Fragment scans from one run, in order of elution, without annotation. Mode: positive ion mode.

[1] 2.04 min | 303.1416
above 70% of base peak:
303.1401
below 10%:
149.1353, 160.0554, 178.9477, 187.9773, 196.9717, 202.8736, 212.9874, 231.8694, 279.0012, 286.1483, 297.0015, 301.0824

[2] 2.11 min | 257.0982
above 70% of base peak:
257.1001
10-30%:
133.0848, 164.0530, 239.1508
below 10%:
110.1028, 160.9898, 169.1013, 184.0708, 184.9473, 198.9155, 212.9967, 216.0206, 242.2646

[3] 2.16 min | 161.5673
above 70% of base peak:
126.0444
10-30%:
104.0273, 117.0364, 129.0479, 139.0532
below 10%:
84.9373, 115.9613, 122.0460, 126.9710, 128.0280, 128.0888, 128.9505, 133.9678, 138.9801, 140.0560, 144.9914, 145.0168, 148.0558, 149.0462, 149.9752

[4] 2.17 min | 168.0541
above 70% of base peak:
168.0539
10-30%:
113.0376, 117.0414, 126.0405, 139.0517
below 10%:
84.9587, 91.0235, 114.9681, 125.9878, 130.0380, 139.0943, 140.9519, 140.9777, 144.0007, 144.9680, 145.0188, 147.0393, 148.0385, 148.0567, 148.8318, 149.9521, 153.0556, 156.9213, 159.9696, 160.9898

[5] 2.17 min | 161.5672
above 70% of base peak:
139.0523
30-70%:
126.0436, 148.0554
10-30%:
119.0015, 145.0155
below 10%:
100.9888, 102.9667, 103.0395, 104.9864, 112.9888, 116.9862, 118.0289, 132.0427, 135.0565, 137.0116, 137.9878, 138.0462, 140.0587, 146.0188, 147.0148, 149.0587, 157.0117

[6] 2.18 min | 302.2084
above 70% of base peak:
283.1742
30-70%:
89.0597, 133.0856
10-30%:
177.1121, 284.1773
below 10%:
90.0661, 134.0891, 178.1174, 195.1230, 265.1626, 285.1799, 300.2030

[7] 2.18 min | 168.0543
above 70% of base peak:
168.0553
10-30%:
139.0515
below 10%:
84.9624, 103.0118, 103.0398, 105.0378, 108.9635, 116.9619, 117.0377, 121.9701, 126.0402, 133.0367, 143.9968, 146.0408, 147.0304, 147.1725, 148.0580, 151.0810, 152.0684, 154.0590, 155.0496, 160.0640, 163.0307, 164.0081

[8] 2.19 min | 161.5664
above 70% of base peak:
139.0515
30-70%:
126.0437
10-30%:
91.0223, 95.0238, 104.0320, 117.0387, 128.9534, 138.1080, 145.0157, 148.0554
below 10%:
89.0572, 100.9804, 139.9781

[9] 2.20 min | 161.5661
above 70% of base peak:
139.0502
30-70%:
104.0315, 126.0447, 148.0586
10-30%:
100.0308, 116.0243, 139.9826, 145.0147, 146.9573, 148.0730, 149.9769

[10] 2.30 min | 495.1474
above 70% of base peak:
495.1483
10-30%:
375.1983
below 10%:
88.1144, 111.0840, 125.0008, 177.0441, 181.0296, 212.9576, 221.0771, 222.0796, 231.9672, 232.9309, 240.0968, 249.0425, 265.1014, 277.8072, 292.0281, 321.1270, 321.8277, 326.8007, 335.8614, 347.1751, 376.9257, 387.2102, 407.4569, 426.9633, 475.8296, 493.1220

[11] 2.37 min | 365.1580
above 70% of base peak:
363.1625
10-30%:
365.1598
below 10%:
305.1577

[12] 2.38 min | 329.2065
above 70% of base peak:
89.0597, 133.0867, 327.2026
30-70%:
177.1117
10-30%:
221.1378
below 10%:
87.0452, 90.0634, 107.0709, 132.8979, 134.0886, 178.1147, 195.1267, 222.1401, 283.1782, 284.1797, 329.2055

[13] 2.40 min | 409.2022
above 70% of base peak:
409.2048
30-70%:
391.1990
10-30%:
365.1537, 407.1855
below 10%:
136.9107, 141.1637, 145.0512, 149.0152, 159.0793, 206.8849, 228.9638, 229.9440, 276.8615, 288.9704, 294.3470, 294.8109, 309.7837, 333.2600, 340.2123, 351.1263, 353.9569, 365.8843, 366.1491, 371.2354, 379.4158, 391.1196, 392.2078

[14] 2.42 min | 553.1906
above 70% of base peak:
553.1917
10-30%:
225.0067, 241.0059, 303.9918, 539.2536, 546.2947
below 10%:
139.1829, 158.8096, 223.0314, 233.0650, 240.9107, 273.0636, 287.0123, 312.9633, 351.0803, 356.9776, 382.0033, 387.8398, 393.2158, 404.1166, 405.7737, 409.1051, 415.2962, 450.2357, 473.2062, 477.1003, 550.9357, 551.2775

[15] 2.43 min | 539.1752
above 70% of base peak:
539.1722
10-30%:
419.2194
below 10%:
186.9001, 188.0617, 200.0645, 210.9938, 239.0867, 260.9987, 283.1732, 290.9381, 300.9771, 323.0854, 337.7898, 346.9868, 353.1538, 377.1340, 378.8079, 420.2342, 421.2414, 433.0545, 438.2428, 439.0157, 439.2443, 440.2506, 457.7994, 480.9576, 528.7053, 537.1399

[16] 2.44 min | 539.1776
above 70% of base peak:
539.1719
10-30%:
419.2265
below 10%:
92.0661, 119.0059, 138.0809, 160.9859, 239.0827, 258.1803, 261.8918, 282.9543, 305.8966, 319.0280, 322.8643, 333.8778, 337.0686, 344.1626, 357.0648, 375.2015, 387.0264, 401.8769, 409.8759, 421.9863, 424.9742, 437.2337, 439.2231, 464.0288, 519.7719, 537.2055

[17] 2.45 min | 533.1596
above 70% of base peak:
437.2381
10-30%:
144.0987, 357.9101, 409.1720, 438.2376, 451.2239, 453.2182, 533.1622
below 10%:
155.1022, 195.2464, 247.0871, 251.0829, 261.8885, 322.1234, 331.1315, 331.9689, 357.1083, 366.1559, 375.0926, 385.1038, 435.9184, 437.1361, 446.0012, 447.1827, 451.8145, 485.2798, 531.1558, 531.2174

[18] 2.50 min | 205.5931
above 70% of base peak:
161.0646, 183.0772
30-70%:
145.0203, 163.0275, 189.0427
10-30%:
97.0117, 126.0413, 139.0513, 143.0013, 152.0590, 162.0594, 171.9897, 182.0117
below 10%:
89.0625, 100.9915, 124.9860, 128.9323, 140.0505, 148.0551, 157.0121, 163.0614, 164.0571, 169.0374, 181.9335, 182.0811, 183.0282, 185.0743, 190.0010

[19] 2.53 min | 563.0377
above 70% of base peak:
293.0131
10-30%:
294.0177, 481.2589
below 10%:
145.0193, 158.0089, 159.1153, 191.1365, 253.9873, 271.0359, 273.0269, 285.8722, 295.0129, 300.8766, 308.9789, 322.0118, 345.0003, 357.0694, 365.0827, 450.4483, 482.2683, 483.2717, 561.1747, 561.2125

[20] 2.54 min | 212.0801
above 70% of base peak:
212.0800
30-70%:
161.0678, 183.0784
10-30%:
126.0457, 139.0466, 153.0975, 159.0474, 191.0638
below 10%:
100.9897, 110.0147, 114.9991, 125.9869, 132.0434, 152.0573, 161.0298, 162.1234, 171.9919, 174.0726, 194.0995, 195.1228, 196.0858, 198.9623, 205.0314, 207.0552

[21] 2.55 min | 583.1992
above 70% of base peak:
583.1989
10-30%:
463.2523
below 10%:
83.0505, 156.0155, 199.0906, 221.1190, 239.0876, 242.0894, 313.2102, 383.2365, 389.9863, 410.2157, 454.0713, 463.5040, 464.2496, 464.2758, 470.0020, 473.0032, 481.2451, 482.2665, 483.2608, 484.2728, 517.5156, 519.8887, 535.0408, 567.2446, 579.9908, 581.2238

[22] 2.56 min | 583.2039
above 70% of base peak:
583.2015
10-30%:
463.2589
below 10%:
153.0303, 175.0659, 187.0063, 215.0587, 228.9841, 239.0878, 244.1650, 252.9207, 311.1102, 313.1026, 329.1025, 385.0091, 399.0520, 411.0624, 468.9960, 480.2377, 483.2705, 484.2684, 488.0066, 498.2408, 499.8213, 558.0215, 559.0867, 575.0523, 581.1086, 581.2105

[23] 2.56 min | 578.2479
above 70% of base peak:
481.2581
10-30%:
259.1111, 368.9265, 482.2598
below 10%:
85.0648, 166.1756, 207.0542, 233.0447, 233.0717, 278.1006, 290.0382, 347.0640, 348.0310, 361.8715, 369.2557, 420.9575, 426.1671, 467.1453, 470.6888, 481.4041, 483.2572, 493.9225, 500.2445, 508.9308, 514.9995, 528.9437, 538.2379, 576.1777

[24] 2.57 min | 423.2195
above 70% of base peak:
421.1691
30-70%:
423.2147
10-30%:
363.1614
below 10%:
112.9906, 156.9842, 157.0281, 197.0019, 233.1054, 234.0763, 248.0390, 250.0532, 296.9163, 317.1607, 335.1709, 337.0902, 364.1620, 376.2012, 407.1702, 410.6870, 412.7108, 419.7724

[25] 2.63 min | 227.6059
above 70% of base peak:
183.0787
30-70%:
145.0175, 161.0657, 163.0284, 205.0904
10-30%:
139.0496, 152.0646, 163.0643, 174.0757, 184.0731, 189.0375, 207.0531, 216.1346
below 10%:
100.9801, 122.0436, 126.0430, 128.0774, 140.0464, 140.9983, 161.0111, 171.1026, 186.0670, 186.9554, 187.0279, 197.9892, 205.0433, 206.0835, 215.0627

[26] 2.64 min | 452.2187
above 70% of base peak:
452.2180
30-70%:
393.2070
below 10%:
394.2124

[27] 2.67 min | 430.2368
above 70% of base peak:
415.2549
30-70%:
89.0602, 133.0855
10-30%:
103.0401, 177.1110
below 10%:
87.0459, 90.0647, 91.0749, 107.0749, 134.0905, 147.0622, 163.0927, 175.0940, 178.1174, 191.0883, 192.0794, 207.1201, 219.1255, 235.1148, 295.9379, 297.1489, 299.1467, 311.1753, 371.2238, 383.2321, 397.2129, 401.4452, 416.2574

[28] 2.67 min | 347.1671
above 70% of base peak:
347.1661
10-30%:
345.1533
below 10%:
135.0206, 176.9635, 187.0024, 222.9378, 247.0293, 251.0532, 252.0933, 257.0964, 258.1039, 265.9413, 270.9713, 294.1519, 299.0529, 304.8776, 328.6522, 330.0903, 345.6551

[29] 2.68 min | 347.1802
above 70% of base peak:
186.1469, 345.1457
30-70%:
124.1148, 136.9926, 138.0694, 173.0928, 233.0700, 238.8911, 249.0606, 264.9091, 269.9407, 291.1599, 345.2519
10-30%:
207.9810, 226.9647

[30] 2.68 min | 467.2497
above 70% of base peak:
465.1913
30-70%:
467.2443
10-30%:
407.1853
below 10%:
180.8965, 203.0580, 221.0100, 253.8578, 257.1517, 269.9662, 273.9043, 277.0369, 287.0803, 313.7669, 330.3948, 331.9975, 349.1993, 359.3664, 362.8551, 372.8181, 408.1936, 427.1796, 435.2011, 464.2105, 465.0528, 465.0813

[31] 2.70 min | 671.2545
above 70% of base peak:
671.2506
10-30%:
551.3111, 569.3082, 571.3102
below 10%:
195.1200, 267.9906, 302.9703, 339.0497, 361.9333, 393.2210, 406.8285, 411.0396, 431.1333, 434.8192, 437.2414, 487.1938, 555.7913, 556.8244, 569.0428, 570.3220, 571.2429, 584.7298, 598.7239, 622.0502, 629.0862, 651.1445, 657.2299, 668.4868

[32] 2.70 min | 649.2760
above 70% of base peak:
569.3130
10-30%:
467.1088, 570.3160, 647.2680
below 10%:
125.0596, 192.1911, 207.0007, 234.9043, 256.1096, 278.9193, 314.8816, 330.8683, 333.0288, 349.2209, 369.0081, 436.9000, 441.4048, 469.9914, 519.1830, 531.5456, 546.0650, 546.9335, 566.3516, 571.3024, 573.2041, 602.0795, 620.6571, 630.2078

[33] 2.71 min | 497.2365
above 70% of base peak:
495.2409, 497.2365
below 10%:
135.0949

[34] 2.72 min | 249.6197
above 70% of base peak:
227.1040
30-70%:
189.0430, 233.0700
10-30%:
89.0605, 139.0525, 145.0176, 161.0647, 163.0294, 174.0750, 183.0771, 196.0870, 205.0936, 207.0561, 218.1051
below 10%:
124.9915, 126.0447, 130.9988, 143.0712, 145.0664, 148.0599, 152.0615, 181.0401, 187.0355, 205.0598, 225.0620, 228.1069, 229.0767

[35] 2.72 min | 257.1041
above 70% of base peak:
257.1021
30-70%:
138.0323
10-30%:
89.0607, 147.0376, 160.0442, 179.0018, 182.0578, 204.0695, 205.0130, 231.0313, 247.0423, 249.0428
below 10%:
103.0123, 116.9622, 145.0131, 146.0422, 177.0042, 181.0524, 183.0829, 196.0874, 202.8732, 212.0778, 227.0979, 233.0657, 235.0867, 239.1542, 250.0486, 251.0816

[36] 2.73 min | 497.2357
above 70% of base peak:
495.2420
30-70%:
497.2365
below 10%:
437.2340, 495.1878

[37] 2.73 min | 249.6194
above 70% of base peak:
227.1037
30-70%:
161.0655, 183.0792, 189.0414, 205.0918, 233.0700
10-30%:
139.0535, 145.0180, 163.0277, 207.0562
below 10%:
89.0620, 108.0924, 111.0427, 150.1982, 156.9990, 162.0701, 174.0746, 176.0801, 187.0318, 196.0904, 203.0606, 205.0432, 208.0597, 211.2399, 218.1026, 219.0989, 225.0662, 227.2241

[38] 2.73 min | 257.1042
above 70% of base peak:
257.1034
10-30%:
147.0362, 148.0415, 160.0451, 182.0591, 205.0151
below 10%:
83.0488, 138.0332, 158.9640, 161.0625, 161.1292, 162.0654, 168.0537, 172.9556, 178.9959, 190.0615, 195.0567, 204.0722, 205.0907, 207.0155, 222.0739, 226.0756, 227.1091, 234.0868, 236.0005, 248.0318, 248.1001, 249.0369

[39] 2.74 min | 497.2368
above 70% of base peak:
495.2414
10-30%:
497.2372
below 10%:
437.2362, 438.2419

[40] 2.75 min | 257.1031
above 70% of base peak:
257.1031
30-70%:
147.0369, 174.0751, 183.0758, 205.0917, 207.0522
10-30%:
79.0555, 109.0997, 111.1194, 130.0431, 133.0867, 152.0624, 159.0471, 160.0443, 160.0841, 161.0630, 168.0515, 181.0647, 182.0565, 196.0832, 205.0130, 211.0464, 226.0906, 227.1041, 233.0726, 234.0928, 249.0416, 251.0828

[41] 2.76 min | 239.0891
above 70% of base peak:
239.0891
10-30%:
148.0922
below 10%:
139.0737, 154.9418, 164.0395, 177.9157, 197.9401

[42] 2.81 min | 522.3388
above 70% of base peak:
503.3065, 520.3323
30-70%:
89.0598, 133.0858
10-30%:
177.1118, 504.3087
below 10%:
87.0442, 90.0626, 134.0893, 221.1379, 265.1631, 271.1310, 309.1907, 353.2176, 415.2541, 459.2800, 505.3141, 522.3433

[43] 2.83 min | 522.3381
above 70% of base peak:
503.3064, 520.3318
30-70%:
89.0598, 133.0859
10-30%:
177.1119, 504.3095
below 10%:
87.0443, 131.0700, 134.0899, 178.1171, 221.1378, 265.1654, 271.1295, 309.1950, 353.2219, 459.2842, 505.3130, 522.3394

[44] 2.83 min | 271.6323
above 70% of base peak:
249.1187
30-70%:
227.1053, 233.0690
10-30%:
145.0190, 161.0633, 163.0271, 187.0270, 189.0392, 205.0910, 207.0508, 251.0804
below 10%:
129.0547, 135.1192, 152.0602, 155.0694, 160.0542, 174.0747, 181.0375, 183.0716, 185.0738, 196.0855, 215.0274, 218.0995, 220.1104, 231.0588, 240.1155, 250.1217, 259.0913

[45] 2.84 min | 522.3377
above 70% of base peak:
503.3062, 520.3320
30-70%:
89.0599, 133.0858
10-30%:
177.1118, 504.3087
below 10%:
87.0428, 90.0631, 131.0707, 134.0896, 178.1146, 221.1373, 265.1640, 283.1708, 309.1889, 459.2848, 505.3111, 522.3367

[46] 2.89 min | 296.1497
above 70% of base peak:
296.1515
10-30%:
294.1425
below 10%:
129.0339, 129.0535, 131.0274, 141.0367, 141.0694, 142.9824, 146.0181, 155.0659, 164.0292, 183.0800, 189.0415, 192.8153, 193.0644, 195.0543, 198.0826, 210.0505, 211.0439, 212.8252, 213.1194, 220.8781, 227.0596, 234.0647, 234.9008, 280.0870, 283.1713, 292.1591

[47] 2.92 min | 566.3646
above 70% of base peak:
564.3583
30-70%:
89.0598, 133.0858, 547.3325
10-30%:
177.1122, 548.3354
below 10%:
87.0437, 131.0702, 134.0891, 221.1379, 265.1632, 309.1903, 549.3378, 566.3660

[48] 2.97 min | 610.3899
above 70% of base peak:
608.3858
30-70%:
591.3604
10-30%:
89.0600, 133.0857, 177.1129, 592.3602
below 10%:
87.0451, 131.0705, 134.0893, 221.1388, 593.3647, 610.3899

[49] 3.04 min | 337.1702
above 70% of base peak:
337.1693
10-30%:
89.0596
below 10%:
133.0857, 134.0905, 144.0782, 145.0176, 166.0908, 177.1102, 188.1029, 189.0435, 207.0555, 210.1171, 218.0988, 221.1387, 232.1309, 233.0706, 240.1127, 241.0998, 249.1203, 251.0802, 254.1426, 259.0889, 277.0974, 293.1439, 315.1611, 315.6622, 321.1219, 329.1847

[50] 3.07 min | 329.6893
above 70% of base peak:
89.0593
30-70%:
133.0831, 144.0750, 166.0879, 177.1092, 188.1037
10-30%:
84.9657, 134.0927, 167.0973, 173.0682, 221.1386, 295.2038, 308.9052
below 10%:
90.0610, 111.0838, 121.0601, 133.0531, 159.0556, 174.9591, 208.2178, 209.1102, 229.0801, 229.1463, 232.9700, 253.1393, 263.8997, 308.1681, 327.7671

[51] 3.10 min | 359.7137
above 70% of base peak:
89.0602
30-70%:
133.0856, 144.0776, 166.0910, 351.1990
10-30%:
90.0634, 177.1119, 188.1045, 189.0407, 210.1158, 218.0972, 221.1383, 232.1305, 233.0685, 277.0976, 321.1212, 337.1714
below 10%:
87.0426, 122.0615, 205.0904, 240.1176, 249.1151, 254.1430, 282.2027, 284.1432, 309.1912, 349.1855, 351.7027

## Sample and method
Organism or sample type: Homo sapiens
Mass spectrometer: maXis
Study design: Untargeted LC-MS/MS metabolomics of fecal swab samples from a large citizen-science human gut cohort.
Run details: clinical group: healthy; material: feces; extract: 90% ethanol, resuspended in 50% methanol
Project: AmericanGut3K dataset
